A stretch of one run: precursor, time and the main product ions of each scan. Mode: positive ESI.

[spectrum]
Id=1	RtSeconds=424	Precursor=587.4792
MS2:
133.0853 <80%>; 177.1105 <30%>; 178.1130 <30%>; 179.1512 <30%>;
189.0896 <30%>; 199.0887 <29%>; 307.1126 <34%>; 380.2163 <29%>;
411.3530 <40%>; 542.3537 <29%>; 578.9076 <100%>; 579.4061 <61%>;
581.3683 <42%>; 581.9234 <36%>

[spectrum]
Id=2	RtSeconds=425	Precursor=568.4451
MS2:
133.0855 <21%>; 177.1101 <15%>; 295.6873 <10%>; 333.1828 <13%>;
556.8952 <26%>; 557.3940 <30%>; 557.8974 <16%>; 558.4159 <10%>;
559.3708 <27%>; 559.8732 <9%>; 565.4077 <88%>; 565.9116 <100%>;
566.4155 <25%>; 566.9113 <20%>

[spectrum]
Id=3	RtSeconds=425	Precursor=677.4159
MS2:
113.0606 <5%>; 303.1774 <5%>; 311.2990 <5%>; 315.1227 <4%>;
328.7536 <5%>; 337.1063 <41%>; 338.1084 <13%>; 365.1355 <100%>;
366.1364 <12%>; 453.3369 <6%>; 557.4008 <5%>; 562.9948 <5%>;
597.4641 <5%>; 675.4620 <6%>

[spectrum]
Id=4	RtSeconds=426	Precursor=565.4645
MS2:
119.0882 <18%>; 133.0843 <39%>; 155.1096 <18%>; 337.0988 <34%>;
349.7728 <18%>; 519.8199 <21%>; 523.8396 <19%>; 534.8874 <19%>;
535.3934 <18%>; 556.8987 <100%>; 557.3957 <56%>; 557.9045 <41%>;
559.3776 <39%>; 559.8746 <31%>

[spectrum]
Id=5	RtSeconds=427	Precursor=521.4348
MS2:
102.0668 <8%>; 124.0779 <10%>; 133.0856 <18%>; 177.1122 <11%>;
178.1148 <8%>; 295.6942 <8%>; 329.3044 <9%>; 414.7616 <14%>;
417.2417 <10%>; 512.8702 <100%>; 513.3712 <67%>; 513.8747 <21%>;
515.3503 <46%>; 515.8493 <22%>

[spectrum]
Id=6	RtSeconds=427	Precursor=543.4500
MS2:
110.0680 <16%>; 133.0876 <34%>; 225.1030 <18%>; 337.1028 <16%>;
368.9300 <17%>; 497.3253 <17%>; 522.0074 <16%>; 534.8824 <100%>;
535.3853 <81%>; 535.8918 <41%>; 536.8990 <20%>; 537.3599 <26%>;
540.9008 <22%>; 541.3732 <17%>

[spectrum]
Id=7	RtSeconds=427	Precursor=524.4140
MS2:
102.0681 <14%>; 133.0857 <18%>; 177.1106 <11%>; 333.1945 <11%>;
377.2156 <14%>; 512.8725 <54%>; 513.3745 <56%>; 513.8752 <13%>;
515.3488 <56%>; 515.8527 <25%>; 521.3846 <100%>; 521.8873 <84%>;
522.3857 <46%>; 522.8887 <20%>

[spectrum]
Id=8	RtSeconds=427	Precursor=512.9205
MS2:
133.0880 <84%>; 177.1140 <71%>; 199.1205 <91%>; 221.1375 <59%>;
233.0779 <68%>; 285.2860 <93%>; 286.2891 <50%>; 329.3083 <100%>;
333.1902 <55%>; 376.2451 <50%>; 414.7628 <55%>; 473.1976 <50%>;
501.8226 <82%>; 504.3546 <77%>

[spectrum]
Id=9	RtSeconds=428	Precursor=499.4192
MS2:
102.0673 <6%>; 133.0858 <13%>; 221.1393 <10%>; 329.3070 <5%>;
392.7481 <7%>; 393.2552 <5%>; 482.3438 <6%>; 490.8578 <100%>;
491.3587 <53%>; 491.8585 <16%>; 492.3587 <5%>; 493.3353 <48%>;
493.8356 <27%>; 494.3400 <10%>

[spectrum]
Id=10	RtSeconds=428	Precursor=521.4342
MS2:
133.0845 <58%>; 135.0915 <23%>; 342.1959 <16%>; 349.7761 <19%>;
355.1895 <16%>; 406.2517 <19%>; 414.7635 <17%>; 473.3318 <21%>;
493.3427 <15%>; 512.8711 <100%>; 513.3715 <66%>; 515.3513 <39%>;
515.8462 <49%>; 519.3362 <16%>

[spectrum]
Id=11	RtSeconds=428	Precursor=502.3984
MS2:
133.0849 <15%>; 221.1382 <13%>; 265.1660 <12%>; 377.2097 <13%>;
392.7411 <14%>; 490.8593 <100%>; 491.3597 <72%>; 491.8590 <26%>;
492.3601 <16%>; 493.3346 <70%>; 493.8353 <33%>; 499.3715 <67%>;
499.8716 <61%>; 500.3702 <36%>

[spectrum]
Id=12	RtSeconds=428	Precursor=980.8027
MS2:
107.9712 <65%>; 117.0887 <65%>; 133.0884 <51%>; 178.1202 <54%>;
208.1217 <73%>; 223.1504 <65%>; 381.1049 <57%>; 421.2641 <70%>;
436.9478 <68%>; 503.1288 <59%>; 551.0803 <57%>; 673.5610 <68%>;
963.6675 <100%>; 978.8418 <57%>

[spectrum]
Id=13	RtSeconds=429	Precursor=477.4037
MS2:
133.0844 <17%>; 177.1100 <6%>; 285.2814 <11%>; 317.7062 <6%>;
370.7346 <9%>; 373.2125 <14%>; 468.8446 <100%>; 469.3469 <64%>;
469.8426 <18%>; 470.3448 <7%>; 470.8521 <7%>; 471.3215 <47%>;
471.8219 <13%>; 472.3217 <10%>

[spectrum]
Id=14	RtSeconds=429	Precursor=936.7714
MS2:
99.0456 <36%>; 133.0853 <38%>; 143.0813 <36%>; 247.0756 <36%>;
329.3038 <36%>; 383.1766 <35%>; 483.3205 <41%>; 653.9573 <48%>;
722.1130 <38%>; 733.0217 <36%>; 809.5438 <47%>; 839.6150 <39%>;
919.6497 <100%>; 920.6455 <91%>

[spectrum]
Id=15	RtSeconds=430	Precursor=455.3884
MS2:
133.0852 <15%>; 177.1121 <9%>; 221.1359 <21%>; 333.1914 <8%>;
340.2053 <16%>; 348.7226 <16%>; 351.1950 <13%>; 438.3234 <18%>;
446.8331 <100%>; 447.3297 <40%>; 447.8348 <30%>; 449.3073 <96%>;
449.8103 <36%>; 450.3105 <10%>

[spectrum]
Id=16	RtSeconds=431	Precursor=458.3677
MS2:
133.0847 <13%>; 141.1135 <13%>; 177.1108 <14%>; 333.1822 <18%>;
351.2057 <15%>; 351.6998 <19%>; 446.8309 <49%>; 447.3317 <36%>;
449.3090 <100%>; 449.8091 <59%>; 450.3033 <13%>; 455.3431 <24%>;
455.8469 <23%>; 456.3429 <14%>

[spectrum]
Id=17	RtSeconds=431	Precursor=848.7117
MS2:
133.0864 <52%>; 141.1651 <12%>; 166.1353 <12%>; 178.1148 <18%>;
221.1389 <32%>; 227.1392 <13%>; 355.2270 <14%>; 365.1588 <14%>;
602.0236 <16%>; 655.4834 <15%>; 831.6044 <100%>; 832.6027 <51%>;
833.6151 <24%>; 846.5018 <13%>

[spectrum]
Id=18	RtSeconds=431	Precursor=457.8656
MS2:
133.0861 <16%>; 166.0936 <12%>; 188.0992 <22%>; 210.1235 <13%>;
340.2096 <16%>; 349.2303 <19%>; 446.8302 <47%>; 447.3323 <16%>;
447.8256 <59%>; 449.3137 <100%>; 449.8037 <22%>; 450.3127 <15%>;
455.3472 <28%>; 455.8471 <33%>

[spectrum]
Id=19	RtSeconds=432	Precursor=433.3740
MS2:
188.1067 <11%>; 196.0187 <14%>; 277.0956 <12%>; 285.2714 <11%>;
304.1442 <12%>; 308.1402 <19%>; 329.1838 <35%>; 416.3048 <12%>;
424.8191 <42%>; 425.3125 <35%>; 425.8185 <17%>; 427.2937 <100%>;
427.7928 <36%>; 431.3087 <14%>

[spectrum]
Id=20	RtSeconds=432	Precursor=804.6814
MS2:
113.0586 <9%>; 133.0865 <29%>; 177.1144 <21%>; 285.2785 <17%>;
293.1767 <30%>; 311.1886 <24%>; 329.2013 <11%>; 329.3068 <14%>;
338.1057 <9%>; 547.4050 <40%>; 548.4108 <29%>; 787.5751 <100%>;
788.5772 <30%>; 789.5809 <13%>

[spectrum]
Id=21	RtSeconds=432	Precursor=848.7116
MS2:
133.0876 <82%>; 152.1156 <28%>; 177.1140 <48%>; 212.0266 <25%>;
265.1594 <43%>; 285.2773 <78%>; 329.3032 <36%>; 338.2453 <26%>;
348.9703 <28%>; 506.9672 <28%>; 592.4708 <41%>; 831.6061 <100%>;
832.6199 <83%>; 846.5836 <26%>

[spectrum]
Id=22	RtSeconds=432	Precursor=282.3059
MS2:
97.0636 <28%>; 100.0776 <30%>; 111.0788 <29%>; 114.0916 <37%>;
117.0918 <29%>; 139.1473 <30%>; 149.1286 <31%>; 165.1604 <28%>;
240.2683 <30%>; 243.2339 <42%>; 247.2400 <86%>; 248.2475 <27%>;
265.2495 <100%>; 266.2583 <35%>

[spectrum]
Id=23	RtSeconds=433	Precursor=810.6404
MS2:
211.0232 <16%>; 227.1752 <17%>; 294.1885 <19%>; 307.2592 <16%>;
309.1616 <18%>; 311.1904 <17%>; 369.2854 <17%>; 433.3022 <15%>;
464.3598 <15%>; 474.3967 <18%>; 555.3761 <17%>; 806.6096 <100%>;
807.5297 <23%>; 807.6105 <37%>

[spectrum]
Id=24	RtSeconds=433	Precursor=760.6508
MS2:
133.0357 <6%>; 133.0847 <16%>; 177.1155 <11%>; 221.1407 <10%>;
285.2776 <17%>; 309.1866 <11%>; 329.3086 <7%>; 381.2331 <6%>;
397.2429 <12%>; 547.3387 <10%>; 548.3327 <10%>; 743.5502 <100%>;
744.5521 <27%>; 757.5042 <6%>

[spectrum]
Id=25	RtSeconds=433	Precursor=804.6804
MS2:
227.1543 <25%>; 293.1794 <98%>; 294.1839 <27%>; 311.1869 <98%>;
312.1957 <42%>; 315.1900 <22%>; 329.2001 <32%>; 367.2024 <20%>;
547.4002 <100%>; 548.4079 <25%>; 613.8584 <28%>; 787.5793 <97%>;
788.5771 <38%>; 802.5424 <23%>

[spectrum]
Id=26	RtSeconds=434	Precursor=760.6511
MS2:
111.1135 <18%>; 133.0856 <77%>; 149.0681 <15%>; 177.1105 <28%>;
221.1382 <22%>; 265.1652 <40%>; 271.1440 <14%>; 285.2763 <17%>;
309.1915 <27%>; 353.2216 <27%>; 449.2986 <28%>; 459.2794 <17%>;
743.5515 <100%>; 744.5554 <93%>

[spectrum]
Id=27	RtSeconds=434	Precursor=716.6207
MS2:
133.0859 <36%>; 177.1122 <15%>; 263.1463 <7%>; 309.1893 <9%>;
329.3066 <17%>; 337.1041 <11%>; 371.2265 <7%>; 417.3493 <8%>;
503.3109 <12%>; 699.5255 <100%>; 700.5265 <46%>; 701.5280 <18%>;
713.4568 <15%>; 714.4475 <8%>

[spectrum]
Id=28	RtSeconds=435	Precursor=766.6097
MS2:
108.0828 <27%>; 113.0987 <33%>; 175.1395 <31%>; 195.1194 <28%>;
209.1212 <29%>; 254.1451 <28%>; 259.0884 <28%>; 337.1001 <28%>;
450.3084 <35%>; 455.3420 <37%>; 461.2522 <29%>; 699.3680 <33%>;
745.5370 <28%>; 762.5823 <100%>

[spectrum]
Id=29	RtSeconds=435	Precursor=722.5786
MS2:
133.0851 <24%>; 134.0996 <24%>; 178.1162 <22%>; 332.1515 <23%>;
333.0073 <27%>; 379.3099 <24%>; 426.4302 <26%>; 456.3311 <23%>;
477.2854 <24%>; 701.5306 <30%>; 702.5279 <34%>; 718.5634 <100%>;
719.4229 <27%>; 719.5632 <84%>

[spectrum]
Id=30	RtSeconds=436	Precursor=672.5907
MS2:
133.0872 <30%>; 134.0890 <10%>; 177.1116 <11%>; 221.1387 <29%>;
283.1758 <13%>; 285.2815 <29%>; 309.1910 <17%>; 329.3039 <23%>;
397.2401 <10%>; 459.2822 <17%>; 460.2820 <10%>; 655.4973 <100%>;
656.5023 <44%>; 657.5061 <15%>

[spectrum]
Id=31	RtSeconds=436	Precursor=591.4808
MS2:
105.0696 <9%>; 107.0497 <9%>; 117.0939 <9%>; 123.1135 <9%>;
135.0776 <10%>; 137.1398 <9%>; 257.2227 <9%>; 277.0891 <10%>;
352.2280 <9%>; 411.3634 <100%>; 412.3666 <45%>; 413.3738 <10%>;
549.8955 <9%>; 577.3762 <10%>

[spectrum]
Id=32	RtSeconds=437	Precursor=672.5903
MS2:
117.0896 <9%>; 125.1344 <9%>; 133.0865 <17%>; 177.1128 <16%>;
221.1389 <13%>; 265.1638 <11%>; 285.2795 <10%>; 309.1922 <8%>;
329.3068 <14%>; 415.2546 <6%>; 459.2776 <10%>; 655.4976 <100%>;
656.5018 <49%>; 657.5052 <13%>

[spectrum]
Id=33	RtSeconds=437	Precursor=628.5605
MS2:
133.0851 <27%>; 177.1118 <22%>; 221.1396 <12%>; 265.1599 <15%>;
285.2804 <13%>; 286.2828 <10%>; 309.1913 <7%>; 329.3096 <11%>;
371.2236 <7%>; 415.2520 <19%>; 523.4149 <7%>; 611.4714 <100%>;
612.4777 <39%>; 613.4788 <17%>

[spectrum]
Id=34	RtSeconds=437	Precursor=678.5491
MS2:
109.0649 <4%>; 127.9886 <4%>; 141.0724 <4%>; 247.1693 <4%>;
337.1039 <45%>; 337.1893 <4%>; 338.1087 <18%>; 349.2843 <6%>;
365.1342 <100%>; 365.2675 <7%>; 366.1390 <12%>; 367.1405 <11%>;
674.5359 <7%>; 675.5083 <5%>

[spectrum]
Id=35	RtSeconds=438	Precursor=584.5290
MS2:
133.0858 <10%>; 134.0933 <6%>; 177.1109 <17%>; 221.1361 <6%>;
241.2529 <6%>; 265.1650 <13%>; 283.1686 <6%>; 285.2782 <7%>;
329.3008 <14%>; 330.3076 <5%>; 371.2249 <8%>; 567.4463 <100%>;
568.4496 <31%>; 569.4486 <11%>

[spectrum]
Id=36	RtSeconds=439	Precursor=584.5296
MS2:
117.0933 <4%>; 133.0859 <12%>; 177.1116 <16%>; 221.1395 <10%>;
265.1652 <4%>; 283.1777 <4%>; 285.2795 <11%>; 329.3039 <7%>;
371.2292 <18%>; 372.2273 <3%>; 479.3922 <3%>; 567.4468 <100%>;
568.4496 <34%>; 569.4532 <4%>

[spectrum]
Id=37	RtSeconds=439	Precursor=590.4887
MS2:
96.0339 <34%>; 178.0724 <39%>; 178.1148 <36%>; 229.1604 <36%>;
233.0784 <100%>; 265.1918 <53%>; 282.0309 <34%>; 295.0211 <41%>;
368.1666 <34%>; 384.1902 <36%>; 547.4408 <47%>; 553.4117 <51%>;
570.4453 <66%>; 588.5017 <43%>

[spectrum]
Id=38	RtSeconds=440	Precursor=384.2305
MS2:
98.9750 <10%>; 173.0119 <11%>; 177.0021 <10%>; 189.0432 <10%>;
205.0752 <10%>; 233.1538 <10%>; 251.0922 <12%>; 272.0680 <100%>;
272.1696 <12%>; 273.0699 <19%>; 300.1627 <10%>; 301.1457 <10%>;
337.1632 <10%>; 341.2075 <12%>

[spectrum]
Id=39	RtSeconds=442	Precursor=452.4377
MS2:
133.0847 <31%>; 151.0974 <5%>; 177.1124 <14%>; 178.1164 <5%>;
221.1398 <4%>; 222.1506 <4%>; 239.1478 <31%>; 240.1496 <3%>;
241.2522 <9%>; 285.2801 <12%>; 329.3018 <4%>; 413.3793 <6%>;
435.3680 <100%>; 436.3708 <30%>

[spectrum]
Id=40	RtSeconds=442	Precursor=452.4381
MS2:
133.0864 <21%>; 151.0956 <4%>; 177.1121 <14%>; 195.1225 <3%>;
221.1376 <4%>; 239.1484 <27%>; 240.1525 <3%>; 241.2520 <3%>;
285.2791 <8%>; 329.3020 <5%>; 347.3193 <3%>; 435.3669 <100%>;
436.3706 <33%>; 437.3730 <6%>

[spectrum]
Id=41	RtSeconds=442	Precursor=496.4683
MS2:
133.0850 <28%>; 177.1130 <31%>; 178.1176 <6%>; 221.1406 <9%>;
241.2516 <6%>; 283.1754 <13%>; 284.1822 <8%>; 285.2781 <13%>;
286.2800 <6%>; 413.3233 <8%>; 414.3266 <6%>; 479.3934 <100%>;
480.3966 <23%>; 481.4027 <8%>

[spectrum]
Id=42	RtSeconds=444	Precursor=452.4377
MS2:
89.0630 <6%>; 109.0690 <7%>; 113.1368 <6%>; 133.0856 <35%>;
134.0912 <8%>; 141.1102 <9%>; 239.1492 <41%>; 240.1546 <12%>;
285.2761 <17%>; 329.3039 <8%>; 433.1952 <6%>; 435.3669 <100%>;
436.3699 <36%>; 437.3762 <9%>

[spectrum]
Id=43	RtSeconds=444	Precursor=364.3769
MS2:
113.1410 <4%>; 132.0970 <4%>; 133.0845 <11%>; 150.8308 <4%>;
151.0969 <100%>; 165.1144 <4%>; 173.1349 <4%>; 197.2231 <8%>;
207.0618 <4%>; 285.2758 <8%>; 321.0592 <4%>; 339.1784 <5%>;
347.3146 <66%>; 348.3172 <15%>

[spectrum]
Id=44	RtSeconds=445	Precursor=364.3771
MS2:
107.0667 <12%>; 127.1470 <16%>; 133.0859 <49%>; 151.0957 <100%>;
152.0943 <11%>; 197.2253 <8%>; 243.1020 <11%>; 244.1154 <8%>;
321.2350 <10%>; 329.2660 <9%>; 340.2082 <8%>; 347.3140 <88%>;
348.3169 <24%>; 349.3219 <10%>

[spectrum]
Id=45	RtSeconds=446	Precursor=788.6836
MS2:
139.1051 <49%>; 161.0947 <47%>; 173.1535 <65%>; 187.2161 <47%>;
215.0571 <57%>; 219.1351 <47%>; 231.1923 <100%>; 289.2350 <69%>;
337.1052 <92%>; 407.3074 <47%>; 435.8057 <57%>; 771.5886 <71%>;
772.5673 <65%>; 773.5820 <61%>

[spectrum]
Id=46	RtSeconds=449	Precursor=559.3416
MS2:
141.1150 <43%>; 142.9395 <74%>; 217.1002 <41%>; 281.2427 <41%>;
307.2618 <59%>; 309.2769 <57%>; 310.2780 <55%>; 325.1982 <41%>;
393.1305 <45%>; 399.3046 <55%>; 435.3800 <41%>; 439.3423 <100%>;
479.3920 <59%>; 498.4925 <43%>

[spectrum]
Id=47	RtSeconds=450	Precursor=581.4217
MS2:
191.0745 <20%>; 195.1805 <20%>; 210.1086 <22%>; 214.1367 <19%>;
309.2780 <23%>; 310.2861 <33%>; 342.7250 <24%>; 357.3025 <19%>;
359.2357 <21%>; 481.3424 <19%>; 501.3771 <100%>; 502.3755 <42%>;
555.9301 <19%>; 579.4133 <27%>

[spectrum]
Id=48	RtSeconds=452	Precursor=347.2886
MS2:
95.0854 <39%>; 106.0440 <46%>; 141.0937 <43%>; 269.1307 <36%>;
312.2211 <34%>; 325.2030 <100%>; 342.2061 <43%>; 343.2213 <38%>;
345.2101 <39%>

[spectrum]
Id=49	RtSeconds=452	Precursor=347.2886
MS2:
106.0358 <27%>; 111.0778 <30%>; 139.0041 <30%>; 159.0444 <30%>;
165.0836 <32%>; 166.0891 <30%>; 171.1391 <27%>; 257.2129 <35%>;
261.1116 <27%>; 305.2478 <27%>; 311.2220 <32%>; 336.7729 <31%>;
345.1659 <28%>; 345.2324 <100%>

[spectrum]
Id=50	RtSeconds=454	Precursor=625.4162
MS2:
233.1477 <9%>; 244.1744 <8%>; 264.1794 <8%>; 271.2093 <9%>;
283.1418 <8%>; 345.2362 <9%>; 348.2537 <9%>; 366.1322 <14%>;
422.3503 <10%>; 479.1461 <8%>; 545.4020 <100%>; 546.4047 <49%>;
622.3854 <9%>; 623.4285 <9%>

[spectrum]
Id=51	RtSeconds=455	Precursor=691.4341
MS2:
142.9366 <31%>; 195.0611 <20%>; 239.0811 <17%>; 243.1208 <18%>;
265.1021 <22%>; 283.1108 <16%>; 337.1016 <18%>; 347.2568 <25%>;
365.1344 <100%>; 366.1357 <41%>; 571.4168 <62%>; 572.4202 <36%>;
590.4232 <19%>; 689.5109 <19%>

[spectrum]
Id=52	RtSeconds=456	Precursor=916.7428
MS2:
245.9321 <22%>; 309.2795 <99%>; 310.2789 <28%>; 319.9357 <20%>;
321.9283 <44%>; 433.9543 <22%>; 453.9506 <31%>; 454.9343 <30%>;
545.9590 <21%>; 565.9608 <31%>; 657.9724 <23%>; 677.9780 <100%>;
789.9891 <80%>; 900.6085 <23%>

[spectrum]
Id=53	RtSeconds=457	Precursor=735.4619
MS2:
287.1579 <25%>; 309.1193 <30%>; 322.7216 <18%>; 353.1503 <20%>;
361.3013 <19%>; 571.4096 <19%>; 571.4575 <20%>; 615.4402 <100%>;
616.4465 <49%>; 617.4478 <18%>; 633.4612 <39%>; 634.4576 <34%>;
635.4663 <29%>; 669.3209 <18%>

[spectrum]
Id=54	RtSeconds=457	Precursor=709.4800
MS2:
147.0672 <8%>; 271.8286 <11%>; 276.1551 <9%>; 353.2437 <15%>;
353.2736 <9%>; 365.1355 <100%>; 366.1420 <26%>; 384.1620 <9%>;
433.2195 <8%>; 485.2633 <8%>; 611.4738 <12%>; 628.4981 <38%>;
629.4999 <20%>; 633.4570 <38%>

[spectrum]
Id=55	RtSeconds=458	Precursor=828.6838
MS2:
107.0856 <10%>; 133.0838 <10%>; 173.1520 <25%>; 270.1070 <10%>;
279.2159 <10%>; 309.2789 <100%>; 310.2819 <22%>; 348.2797 <10%>;
405.3185 <10%>; 598.8129 <10%>; 767.5558 <12%>; 811.5801 <11%>;
812.6083 <14%>; 825.4432 <15%>

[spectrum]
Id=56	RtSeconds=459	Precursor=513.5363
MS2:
95.0846 <9%>; 109.1013 <11%>; 137.1327 <12%>; 151.1510 <6%>;
189.9795 <6%>; 239.2377 <100%>; 240.2410 <14%>; 257.2465 <80%>;
258.2496 <13%>; 275.2593 <30%>; 455.3078 <7%>; 510.3498 <13%>;
511.3561 <17%>; 511.4415 <7%>

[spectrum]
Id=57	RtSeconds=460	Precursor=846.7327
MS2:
117.0901 <59%>; 173.1530 <100%>; 231.1964 <54%>; 289.2343 <63%>;
295.1952 <65%>; 314.2118 <40%>; 331.2157 <77%>; 332.2206 <68%>;
551.4339 <36%>; 552.4442 <32%>; 570.4423 <48%>; 807.9987 <43%>;
829.6249 <33%>; 843.6171 <33%>

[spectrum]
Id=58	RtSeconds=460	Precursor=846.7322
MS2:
173.1515 <100%>; 174.1647 <34%>; 197.1327 <46%>; 231.1921 <45%>;
237.1084 <29%>; 289.2373 <78%>; 295.1921 <40%>; 313.2070 <42%>;
331.2144 <60%>; 336.2190 <33%>; 347.2307 <30%>; 551.4592 <36%>;
830.6375 <46%>; 844.5429 <33%>

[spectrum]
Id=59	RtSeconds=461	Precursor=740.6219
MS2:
105.0758 <12%>; 140.1153 <10%>; 171.1263 <11%>; 309.2794 <100%>;
310.2816 <18%>; 311.2805 <14%>; 347.1973 <10%>; 399.3127 <12%>;
440.2545 <12%>; 441.2313 <12%>; 723.5240 <42%>; 724.5341 <9%>;
725.5287 <10%>; 737.4373 <9%>

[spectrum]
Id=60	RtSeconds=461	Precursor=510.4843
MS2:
93.0740 <6%>; 133.0860 <15%>; 152.0396 <6%>; 177.0630 <7%>;
177.1108 <11%>; 283.1771 <29%>; 299.2990 <20%>; 343.0013 <6%>;
343.3218 <10%>; 344.3211 <9%>; 493.2811 <7%>; 493.4095 <100%>;
494.4098 <44%>; 495.4228 <10%>

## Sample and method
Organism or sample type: Homo sapiens
Instrument: maXis
Sample: material: skin swab
Project: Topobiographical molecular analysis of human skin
